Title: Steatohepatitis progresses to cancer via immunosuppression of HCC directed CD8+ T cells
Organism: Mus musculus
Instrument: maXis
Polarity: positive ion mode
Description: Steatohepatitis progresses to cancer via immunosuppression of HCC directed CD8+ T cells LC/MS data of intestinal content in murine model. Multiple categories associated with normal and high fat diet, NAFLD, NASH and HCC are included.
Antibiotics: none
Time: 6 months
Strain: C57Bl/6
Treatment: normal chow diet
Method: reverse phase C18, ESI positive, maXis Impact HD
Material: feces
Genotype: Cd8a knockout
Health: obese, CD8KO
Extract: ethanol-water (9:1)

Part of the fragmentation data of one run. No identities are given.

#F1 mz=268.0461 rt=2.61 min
(79.0530,20)
(86.0279,27)
(138.0418,30)
(146.0592,41)
(148.0439,21)
(149.0098,20)
(158.1697,24)
(178.0394,21)
(201.0741,27)
(213.0523,25)
(229.2183,20)
(231.0511,26)
(234.0501,44)
(235.1612,45)
(245.0395,38)
(255.0571,100)
(266.0396,22)
(266.0555,23)

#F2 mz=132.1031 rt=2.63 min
(86.0970,71)
(110.9747,7)
(114.0984,6)
(121.0255,7)
(132.1036,100)

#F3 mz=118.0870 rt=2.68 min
(100.0411,12)
(118.0861,100)

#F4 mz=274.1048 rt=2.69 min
(112.0757,11)
(141.0749,12)
(149.0068,11)
(168.0706,11)
(169.0401,10)
(172.1143,13)
(203.0037,15)
(203.1031,12)
(221.0159,15)
(228.0809,100)
(230.0701,14)
(232.1644,14)
(236.0788,11)
(237.0867,49)
(238.0991,14)
(239.0215,14)
(246.1128,18)
(257.0375,23)

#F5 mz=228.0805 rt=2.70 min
(84.0800,8)
(105.0696,7)
(123.0453,13)
(140.0075,6)
(162.9929,6)
(165.0533,10)
(167.0568,8)
(182.0623,6)
(193.0954,6)
(197.0224,6)
(199.0458,7)
(203.0028,6)
(203.9429,6)
(211.1369,10)
(215.1109,8)
(216.0542,8)
(221.0149,9)
(228.0801,100)

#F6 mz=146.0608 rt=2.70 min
(98.9713,7)
(120.0254,7)
(122.0166,6)
(128.0487,12)
(128.1112,11)
(131.0005,8)
(146.0618,100)

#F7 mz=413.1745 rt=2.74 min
(86.0961,17)
(123.0454,35)
(165.0559,16)
(202.1329,16)
(204.1395,29)
(232.1379,15)
(234.1032,10)
(236.1310,68)
(250.1467,100)
(251.1504,17)
(253.1572,70)
(298.1761,10)
(307.0871,12)
(338.2067,12)
(356.8869,15)
(389.2540,10)
(392.1589,9)
(411.1101,11)

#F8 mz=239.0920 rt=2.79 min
(83.0859,8)
(100.9455,6)
(119.0802,6)
(129.0631,5)
(133.0841,6)
(147.1152,7)
(156.0834,10)
(184.1059,6)
(188.0580,8)
(195.0947,4)
(197.7629,5)
(208.1368,5)
(214.9831,6)
(215.0359,5)
(216.0551,6)
(216.9988,7)
(235.0800,8)
(239.0911,100)

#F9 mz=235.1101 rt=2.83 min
(93.0689,12)
(129.0715,11)
(134.9736,9)
(155.0697,9)
(157.0169,9)
(169.9527,9)
(173.0687,8)
(173.0878,12)
(177.9966,9)
(178.0635,12)
(183.1259,13)
(189.1640,10)
(191.0816,58)
(212.1144,13)
(216.1249,8)
(216.1451,8)
(217.1041,26)
(235.1107,100)

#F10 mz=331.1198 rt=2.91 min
(84.0794,18)
(86.0939,13)
(135.0823,17)
(149.0611,100)
(150.0690,13)
(164.0757,23)
(173.0702,15)
(176.0403,13)
(182.1231,14)
(252.0980,15)
(262.1628,18)
(273.1560,14)
(293.0893,17)
(311.3069,13)
(313.1138,44)
(314.1094,13)
(329.1124,15)
(331.1185,45)

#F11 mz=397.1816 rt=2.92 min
(148.0786,12)
(182.0259,9)
(192.1105,8)
(210.8683,12)
(216.1420,23)
(220.0910,9)
(220.1355,11)
(234.1496,100)
(235.1508,13)
(236.1275,21)
(257.1368,8)
(334.1174,9)
(359.0985,8)
(365.6794,9)
(369.2429,8)
(378.2303,9)
(395.2784,10)
(397.1817,8)

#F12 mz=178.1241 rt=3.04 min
(105.0346,11)
(118.9450,13)
(119.0482,20)
(131.0068,11)
(133.0970,12)
(136.0394,10)
(140.0344,11)
(149.0153,9)
(150.0143,9)
(154.0610,14)
(159.0258,11)
(159.0827,13)
(167.0332,14)
(168.0260,9)
(175.0835,13)
(178.1249,100)

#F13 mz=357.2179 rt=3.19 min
(80.0455,16)
(86.0995,20)
(120.0840,13)
(123.1226,42)
(143.0946,41)
(144.0655,17)
(179.1853,14)
(183.0739,22)
(216.1289,52)
(227.1779,19)
(228.1248,16)
(250.1298,16)
(250.1561,69)
(315.1705,22)
(324.2243,20)
(331.2211,18)
(338.2473,16)
(357.2141,100)

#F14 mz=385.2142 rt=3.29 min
(146.0987,19)
(164.8441,17)
(180.1047,100)
(198.0422,17)
(207.0828,17)
(217.0835,18)
(220.1390,53)
(229.1583,17)
(237.1617,29)
(241.1325,19)
(303.1739,89)
(304.1753,23)
(339.1236,17)
(363.1150,19)
(368.2317,17)
(383.1776,22)
(383.2012,26)
(385.2169,51)

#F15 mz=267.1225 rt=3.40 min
(93.0703,8)
(105.0416,9)
(121.0340,12)
(144.0491,8)
(156.0789,7)
(159.0949,12)
(182.1687,6)
(183.0574,7)
(190.0229,8)
(202.0932,12)
(216.0175,8)
(220.1300,15)
(228.0285,11)
(240.1774,6)
(247.2512,7)
(259.0934,7)
(265.2579,15)
(267.1216,100)

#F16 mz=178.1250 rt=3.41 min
(136.0748,7)
(149.0142,41)
(150.0141,8)
(151.0240,14)
(159.9689,8)
(162.1272,7)
(176.0372,9)
(178.1243,100)

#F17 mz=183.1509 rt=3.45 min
(100.0783,6)
(113.9633,4)
(141.9600,7)
(156.1401,100)
(157.1443,6)
(159.9711,11)
(161.0543,5)
(165.0980,5)
(169.0606,5)
(170.0768,5)
(171.0461,5)
(183.1519,81)

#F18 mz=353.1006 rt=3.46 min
(109.0692,11)
(146.0252,9)
(190.0452,8)
(209.1195,9)
(239.0770,9)
(240.0531,12)
(249.0385,10)
(269.1948,12)
(280.1204,9)
(291.1693,12)
(294.1665,12)
(308.2198,10)
(317.1506,13)
(320.1266,8)
(322.9584,11)
(342.2110,9)
(351.2212,10)
(353.1052,100)

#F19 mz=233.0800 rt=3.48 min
(81.0699,8)
(84.9563,8)
(166.1274,12)
(168.0940,6)
(174.0693,8)
(175.0382,5)
(178.0748,7)
(189.0241,5)
(192.9456,17)
(200.1595,9)
(201.1018,9)
(205.1039,5)
(207.9332,8)
(208.0658,5)
(209.1132,8)
(216.1426,5)
(226.0947,7)
(233.0830,100)

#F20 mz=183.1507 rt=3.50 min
(81.0692,8)
(85.0618,9)
(93.0660,9)
(97.9681,10)
(113.9616,6)
(131.0040,6)
(131.9620,6)
(137.0972,17)
(141.9617,9)
(146.0397,6)
(156.0322,6)
(156.1378,100)
(157.1431,16)
(158.9762,9)
(159.9708,44)
(162.0325,6)
(163.0091,8)
(183.1518,56)

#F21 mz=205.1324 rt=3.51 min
(118.9356,8)
(131.9714,6)
(140.0017,7)
(153.0932,8)
(160.0635,6)
(168.0159,9)
(169.0640,4)
(177.8459,7)
(178.1318,6)
(180.0452,16)
(192.0614,5)
(194.0427,6)
(194.2232,8)
(203.0485,24)
(205.1340,100)

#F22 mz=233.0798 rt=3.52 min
(106.9858,8)
(115.9530,10)
(123.0707,9)
(140.0709,9)
(147.1185,8)
(150.9344,9)
(179.0283,10)
(180.0838,8)
(188.0739,15)
(190.0513,9)
(193.0350,8)
(202.0330,8)
(214.0267,11)
(218.1249,11)
(221.0925,12)
(222.1046,11)
(223.1195,13)
(233.0824,100)

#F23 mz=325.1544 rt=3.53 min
(96.0855,16)
(135.1211,19)
(175.1117,17)
(211.0693,16)
(220.1156,63)
(233.1939,17)
(242.1262,18)
(247.0814,18)
(252.1235,19)
(265.1319,18)
(265.2500,18)
(289.0454,20)
(290.0270,16)
(298.1677,16)
(307.1928,25)
(319.0794,19)
(323.1473,18)
(325.1536,100)

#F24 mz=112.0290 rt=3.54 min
(93.0198,18)
(95.0290,10)
(99.0189,13)
(100.0141,8)
(110.0773,4)
(112.0277,100)

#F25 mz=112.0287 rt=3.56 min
(84.0152,21)
(88.0020,6)
(88.0241,9)
(92.9956,11)
(93.0207,17)
(95.0474,11)
(99.0219,35)
(100.9900,9)
(106.0155,24)
(107.0220,8)
(112.0300,100)

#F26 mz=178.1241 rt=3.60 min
(85.0628,9)
(91.0533,8)
(92.0544,5)
(114.9757,6)
(119.0471,9)
(125.0163,8)
(131.0029,9)
(155.9762,6)
(159.9871,9)
(167.0301,14)
(178.1234,100)

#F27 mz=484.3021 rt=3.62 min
(110.0728,6)
(147.0786,4)
(156.0796,5)
(157.0896,7)
(158.1209,4)
(204.0723,7)
(251.0232,4)
(329.1592,4)
(334.0837,6)
(336.1228,6)
(338.9898,5)
(387.2220,5)
(410.1391,4)
(440.3161,6)
(482.1553,5)
(482.2162,6)
(482.2832,15)
(484.3009,100)

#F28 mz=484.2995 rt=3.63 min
(109.0808,4)
(174.1086,4)
(184.0746,4)
(229.8497,6)
(238.1538,5)
(303.1780,4)
(327.0304,5)
(403.2312,6)
(417.6647,5)
(438.3011,19)
(446.2752,5)
(463.3027,5)
(464.3043,5)
(465.2044,5)
(481.3036,5)
(482.2624,6)
(482.2939,6)
(484.3037,100)

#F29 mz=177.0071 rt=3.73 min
(112.0303,36)
(119.0855,29)
(120.0264,41)
(131.0054,81)
(135.1145,26)
(149.0121,31)
(159.0131,28)
(161.0580,29)
(167.0216,88)
(177.0090,100)

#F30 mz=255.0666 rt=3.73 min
(89.0592,10)
(107.0837,19)
(112.0310,10)
(137.0807,6)
(154.0369,9)
(155.0726,8)
(163.0744,12)
(173.9861,11)
(180.1111,9)
(186.0519,12)
(193.0221,9)
(198.0845,11)
(215.0350,8)
(221.0966,11)
(228.1233,9)
(231.0166,7)
(240.0461,11)
(255.0690,100)

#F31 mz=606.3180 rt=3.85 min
(206.1175,27)
(207.1208,25)
(219.1390,17)
(276.0622,13)
(277.1915,29)
(378.1759,12)
(409.7840,13)
(424.2600,18)
(431.1487,12)
(440.2561,39)
(442.2684,19)
(458.2629,15)
(466.2344,17)
(500.2204,13)
(581.2021,12)
(603.2762,15)
(604.8127,15)
(606.3174,100)

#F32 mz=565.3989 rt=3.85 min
(93.0538,9)
(102.1001,12)
(136.0796,15)
(144.0475,10)
(170.0676,9)
(182.0476,10)
(239.1988,9)
(321.6556,9)
(369.4561,8)
(433.1899,9)
(446.0498,8)
(492.2205,11)
(504.1283,8)
(524.6747,10)
(545.3442,8)
(562.2945,10)
(563.3583,19)
(565.3959,100)

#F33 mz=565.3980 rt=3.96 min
(86.0998,8)
(159.0883,12)
(160.1172,8)
(161.0821,9)
(223.0618,8)
(281.1349,8)
(307.1933,11)
(334.2057,8)
(352.0624,8)
(402.1840,8)
(515.6971,12)
(523.1517,8)
(557.9803,8)
(562.3333,12)
(563.2507,15)
(563.3070,8)
(563.3481,23)
(565.3938,100)

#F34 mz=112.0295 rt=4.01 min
(93.0199,49)
(99.0196,13)
(100.0339,20)
(103.0171,13)
(106.0178,18)
(112.0282,100)

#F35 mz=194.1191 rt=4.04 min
(81.0656,14)
(85.0278,12)
(109.1020,9)
(131.9504,6)
(134.9762,11)
(135.0043,11)
(135.0462,17)
(135.0834,12)
(143.0900,15)
(148.9932,10)
(167.0239,5)
(168.1069,12)
(171.0877,11)
(182.0408,13)
(182.1150,16)
(189.0465,10)
(194.1201,100)

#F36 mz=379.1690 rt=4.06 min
(81.0713,14)
(93.0732,12)
(130.0529,17)
(133.0936,12)
(151.0820,15)
(202.1251,100)
(217.1470,20)
(233.1717,12)
(250.1097,13)
(273.1438,14)
(301.1288,16)
(308.1882,15)
(311.2022,14)
(326.1462,14)
(354.1522,16)
(377.2092,19)
(377.2671,36)
(379.1716,75)

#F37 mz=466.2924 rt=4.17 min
(123.1170,9)
(143.1076,11)
(174.0987,12)
(180.1093,10)
(187.1477,14)
(227.1430,11)
(263.1675,13)
(360.1631,10)
(385.0274,11)
(401.6931,9)
(417.1853,10)
(432.7082,13)
(447.3057,20)
(454.7184,11)
(463.2908,18)
(464.2471,10)
(464.3625,12)
(466.2917,100)

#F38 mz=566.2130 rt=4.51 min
(338.2601,16)
(371.2530,12)
(409.2059,16)
(427.2170,24)
(445.2283,81)
(446.2299,21)
(509.3089,28)
(510.3083,12)
(525.1774,23)
(527.3080,48)
(528.3108,15)
(543.1950,100)
(544.2040,17)
(545.3245,17)
(561.1993,18)
(562.2192,13)
(563.3350,18)
(564.3426,21)

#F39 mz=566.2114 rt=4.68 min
(169.1057,4)
(175.1486,5)
(317.7377,5)
(371.2636,7)
(409.2068,12)
(427.2184,22)
(428.2235,11)
(445.2257,41)
(446.2143,8)
(446.2371,11)
(463.2421,7)
(525.1860,10)
(527.3090,7)
(543.1954,100)
(544.2034,11)
(545.1845,5)
(563.3549,6)
(564.3602,6)

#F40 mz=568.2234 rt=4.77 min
(393.2149,12)
(411.2205,34)
(412.2305,7)
(429.2321,31)
(430.2366,11)
(447.2432,24)
(448.2468,5)
(465.2536,11)
(509.1916,7)
(527.1989,54)
(528.2050,9)
(529.1915,6)
(545.2092,100)
(546.2115,25)
(547.2083,5)

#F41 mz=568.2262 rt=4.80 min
(393.2119,11)
(394.2210,6)
(411.2225,34)
(412.2278,10)
(429.2334,28)
(430.2387,7)
(447.2417,32)
(448.2449,12)
(465.2520,7)
(466.2552,4)
(491.1758,5)
(509.1866,7)
(527.1998,67)
(528.2041,13)
(529.1996,6)
(545.2111,100)
(546.2130,25)
(547.2140,9)

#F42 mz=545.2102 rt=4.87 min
(167.0699,15)
(355.2639,17)
(367.2225,16)
(373.2727,15)
(393.1980,22)
(407.1712,15)
(409.1816,27)
(411.2227,42)
(412.2260,32)
(412.3025,17)
(429.2363,28)
(429.2977,53)
(447.2427,49)
(465.2508,21)
(527.1984,66)
(543.1840,16)
(543.3193,16)
(545.2103,100)

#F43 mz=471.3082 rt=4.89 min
(102.0919,25)
(119.0813,13)
(158.1164,21)
(161.1407,16)
(187.1483,24)
(189.1682,21)
(247.1732,20)
(353.2427,17)
(355.2628,22)
(373.2711,32)
(391.2838,16)
(407.2958,13)
(410.2087,13)
(450.2767,13)
(453.3192,23)
(455.3196,30)
(469.2389,15)
(471.3037,100)

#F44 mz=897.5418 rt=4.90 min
(247.1726,6)
(261.1870,4)
(355.2671,53)
(356.2729,12)
(373.2764,100)
(374.2795,25)
(391.2861,5)
(781.5669,4)
(799.5735,26)
(800.5828,12)

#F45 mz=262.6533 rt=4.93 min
(97.1064,27)
(107.0847,28)
(112.0313,26)
(135.0591,35)
(135.1186,28)
(143.0852,35)
(155.0797,26)
(169.0703,30)
(174.0920,30)
(178.0822,31)
(196.0972,40)
(219.0254,45)
(223.0535,50)
(223.1230,33)
(224.1263,50)
(233.1243,64)
(237.1670,32)
(261.1357,100)

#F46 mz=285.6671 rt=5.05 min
(119.0845,12)
(159.1182,15)
(164.0775,13)
(206.1144,15)
(215.1219,55)
(217.0773,15)
(224.1266,72)
(233.1324,59)
(242.1372,63)
(245.1426,15)
(251.1457,73)
(260.1488,100)
(263.1540,17)
(269.1034,14)
(271.1219,20)
(272.1575,50)
(273.1548,15)
(274.1560,18)

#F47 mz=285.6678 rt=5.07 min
(163.0750,13)
(188.1074,14)
(191.1043,12)
(206.1146,25)
(215.1220,48)
(224.1262,100)
(233.1322,76)
(242.1350,72)
(251.1400,37)
(253.1148,10)
(254.1455,12)
(260.1487,77)
(261.1547,14)
(263.1531,39)
(269.1546,16)
(272.1586,58)
(274.1588,22)
(283.1634,12)

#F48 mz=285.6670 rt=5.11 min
(88.8708,11)
(206.1189,19)
(215.1210,59)
(224.1248,49)
(233.1335,60)
(239.0972,13)
(242.1373,53)
(245.1414,11)
(251.1427,50)
(260.1500,89)
(261.1548,20)
(262.1339,11)
(262.8759,14)
(263.1539,19)
(272.1584,100)
(274.1554,18)
(280.2260,13)
(283.1661,18)

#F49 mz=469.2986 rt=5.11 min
(159.1205,22)
(355.2685,39)
(356.2694,28)
(373.2758,22)
(410.2585,53)
(411.2207,29)
(419.2650,84)
(428.2648,25)
(429.2319,31)
(430.2381,25)
(431.2734,28)
(446.2790,56)
(446.7840,36)
(447.2451,88)
(448.7817,29)
(457.7895,100)
(458.2925,34)
(465.2487,49)

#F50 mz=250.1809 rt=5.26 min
(135.1041,9)
(147.1197,8)
(165.0465,9)
(167.0240,9)
(172.9389,4)
(189.0704,7)
(190.1010,7)
(202.1109,8)
(203.1659,10)
(205.1249,10)
(213.1366,11)
(219.1612,10)
(247.9342,6)
(250.1804,100)

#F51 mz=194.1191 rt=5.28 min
(128.9863,6)
(135.0442,18)
(151.0999,8)
(152.9301,13)
(153.0239,10)
(164.9832,6)
(166.0791,12)
(170.9479,12)
(170.9715,7)
(172.9771,13)
(174.0242,17)
(177.0070,9)
(188.0251,7)
(194.1209,100)

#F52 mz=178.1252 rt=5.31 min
(91.0550,11)
(92.0510,11)
(92.9412,11)
(146.9707,16)
(160.0758,14)
(161.0787,8)
(162.0563,11)
(178.1259,100)

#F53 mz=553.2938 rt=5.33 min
(85.0271,8)
(122.0278,7)
(130.0866,6)
(137.0537,3)
(144.1038,11)
(147.1181,6)
(187.1480,6)
(201.1668,4)
(203.0969,4)
(331.2001,8)
(353.1093,3)
(427.1923,3)
(447.2377,5)
(509.2216,3)
(511.2957,4)
(534.2621,3)
(550.3438,3)
(553.2958,100)

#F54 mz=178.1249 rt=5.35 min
(91.0563,27)
(93.0205,20)
(100.9908,22)
(110.9966,14)
(119.0414,5)
(130.9990,8)
(134.0171,12)
(149.0144,10)
(154.0535,14)
(155.9731,7)
(167.0245,14)
(178.1242,100)

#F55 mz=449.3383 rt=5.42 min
(81.0305,7)
(107.0845,6)
(133.0630,8)
(142.1227,13)
(151.0781,7)
(161.0969,7)
(162.0611,8)
(219.1875,7)
(255.1807,11)
(271.2043,11)
(372.2409,10)
(400.1385,7)
(427.1687,7)
(429.3043,8)
(431.3282,32)
(432.3361,16)
(447.2997,7)
(449.3386,100)

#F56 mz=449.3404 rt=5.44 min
(133.0658,12)
(142.1245,10)
(147.1141,8)
(177.1434,8)
(253.1952,8)
(284.1811,7)
(289.2189,9)
(291.1175,7)
(323.1611,10)
(341.2499,9)
(344.2625,21)
(410.2573,7)
(429.2875,8)
(431.3304,21)
(432.3381,14)
(447.2610,8)
(447.3308,13)
(449.3399,100)

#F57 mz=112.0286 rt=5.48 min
(77.0152,4)
(89.0009,7)
(93.0194,26)
(97.0109,9)
(99.0107,11)
(102.0272,13)
(109.0167,9)
(112.0275,100)

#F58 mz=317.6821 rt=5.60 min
(187.1088,17)
(198.1911,17)
(224.1349,25)
(225.0506,17)
(233.1441,19)
(241.1331,16)
(256.1042,18)
(256.1389,28)
(257.1470,16)
(261.1511,17)
(265.1464,23)
(275.1223,19)
(295.1599,20)
(303.6751,59)
(304.6728,22)
(306.1785,100)
(306.6670,17)
(315.1763,26)

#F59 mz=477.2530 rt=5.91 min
(159.1178,10)
(172.1241,11)
(177.1663,15)
(210.0432,10)
(337.2000,9)
(373.8062,9)
(381.1877,10)
(414.2480,10)
(431.2568,39)
(433.2602,9)
(449.2595,100)
(450.2656,25)
(457.3158,12)
(458.2804,10)
(458.3383,9)
(467.2626,11)
(474.3366,8)
(477.2549,22)

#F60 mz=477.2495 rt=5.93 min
(111.1167,10)
(124.0762,10)
(145.1012,13)
(177.1658,17)
(190.1241,13)
(222.1046,9)
(413.2388,34)
(421.2690,10)
(431.2225,9)
(431.2545,19)
(439.3188,11)
(442.2582,10)
(449.2605,100)
(450.2640,41)
(451.1822,10)
(458.3176,11)
(474.2892,11)
(475.2867,19)

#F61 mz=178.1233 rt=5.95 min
(100.0790,13)
(119.0500,24)
(120.0550,8)
(125.0231,10)
(131.0074,12)
(133.9804,12)
(134.0607,8)
(149.0139,51)
(161.0626,5)
(178.1256,100)

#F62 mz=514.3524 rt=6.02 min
(268.1548,5)
(271.0665,5)
(290.7546,4)
(299.1190,5)
(309.1974,5)
(311.1322,5)
(317.1030,6)
(344.6546,5)
(360.1067,4)
(365.1993,5)
(434.3110,5)
(443.2985,5)
(493.2447,9)
(494.3211,5)
(511.3019,5)
(512.2611,9)
(512.3344,57)
(514.3544,100)

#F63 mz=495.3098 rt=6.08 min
(169.0909,13)
(175.1440,13)
(189.0091,11)
(219.1402,16)
(238.0470,12)
(245.1630,15)
(279.1177,12)
(300.1756,11)
(366.2416,13)
(426.2149,14)
(439.3536,11)
(455.3104,12)
(462.2482,12)
(465.3559,11)
(485.7501,13)
(493.2609,25)
(493.3096,11)
(495.3082,100)

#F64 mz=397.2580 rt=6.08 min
(80.9461,8)
(100.0424,7)
(109.0285,9)
(136.9182,8)
(137.0997,8)
(151.0517,6)
(181.1211,8)
(208.0514,8)
(219.1540,6)
(268.1712,7)
(269.1697,8)
(332.2271,7)
(334.1202,9)
(337.0276,8)
(354.1853,7)
(378.6581,9)
(386.2327,7)
(397.2580,100)

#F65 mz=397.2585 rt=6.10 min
(95.0855,7)
(123.1174,5)
(124.1203,4)
(190.7954,7)
(201.1673,6)
(263.2551,5)
(287.9524,4)
(293.1638,10)
(325.1388,7)
(337.1991,5)
(339.2129,8)
(356.2222,6)
(361.7433,10)
(365.0991,5)
(378.1761,5)
(395.2091,8)
(395.3812,7)
(397.2612,100)

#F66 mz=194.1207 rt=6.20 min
(124.0271,6)
(134.9733,5)
(135.0438,21)
(149.0077,5)
(171.0937,8)
(182.0936,5)
(194.1197,100)

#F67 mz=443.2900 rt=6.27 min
(109.1034,8)
(121.1024,7)
(132.0623,5)
(161.1351,7)
(175.1493,9)
(203.1809,6)
(215.1763,5)
(221.1906,5)
(231.1738,7)
(261.2193,6)
(330.1734,6)
(339.2257,7)
(406.3098,7)
(416.2378,7)
(416.2841,6)
(424.3056,6)
(425.3510,7)
(443.2888,100)

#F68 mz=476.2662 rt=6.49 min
(81.0316,6)
(107.0919,8)
(119.0856,100)
(133.0632,9)
(135.0841,16)
(149.0598,6)
(163.1097,5)
(196.0680,5)
(233.1521,6)
(319.1468,7)
(329.2337,6)
(415.2122,44)
(415.2663,6)
(427.2798,5)
(430.1996,7)
(455.3118,7)
(462.3486,8)
(473.3382,8)

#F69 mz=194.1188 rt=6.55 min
(81.0620,7)
(89.0516,12)
(120.0801,6)
(131.0066,11)
(135.0464,27)
(149.0127,9)
(149.9418,6)
(164.1050,7)
(194.1226,100)

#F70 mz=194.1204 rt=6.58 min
(89.0259,6)
(89.0594,9)
(135.0452,17)
(149.0161,9)
(164.0925,8)
(164.9808,10)
(165.9717,12)
(170.9728,14)
(176.8270,6)
(177.0342,9)
(188.0244,8)
(190.1288,12)
(194.1192,100)

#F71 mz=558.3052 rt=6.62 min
(122.0519,19)
(140.0697,28)
(158.0801,56)
(176.0966,37)
(285.2458,85)
(299.2546,32)
(300.2633,17)
(300.2914,17)
(346.1948,18)
(359.2054,22)
(393.1853,20)
(415.1641,16)
(426.2760,17)
(440.1814,16)
(486.2597,20)
(504.2740,60)
(556.3054,18)
(558.3071,100)

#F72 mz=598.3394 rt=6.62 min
(108.0641,13)
(112.0836,11)
(147.1201,11)
(161.1319,18)
(162.0563,100)
(163.0614,15)
(190.0521,29)
(191.0605,14)
(208.0621,81)
(209.0630,19)
(241.0967,11)
(355.2636,52)
(356.2764,14)
(357.2760,12)
(369.8952,11)
(379.1984,12)
(580.3702,13)
(595.3411,14)

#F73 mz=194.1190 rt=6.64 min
(115.9794,13)
(120.0830,11)
(131.0015,11)
(135.0472,28)
(164.9852,11)
(175.1474,8)
(187.0394,12)
(194.1218,100)

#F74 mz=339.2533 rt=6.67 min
(117.0716,10)
(130.9816,11)
(135.1221,18)
(136.0411,9)
(144.1073,11)
(149.1356,11)
(185.0478,8)
(188.1172,9)
(265.1496,11)
(282.0295,9)
(286.1698,10)
(305.1643,9)
(306.1815,12)
(308.0470,10)
(308.1918,12)
(319.3128,11)
(337.1058,10)
(339.2484,100)
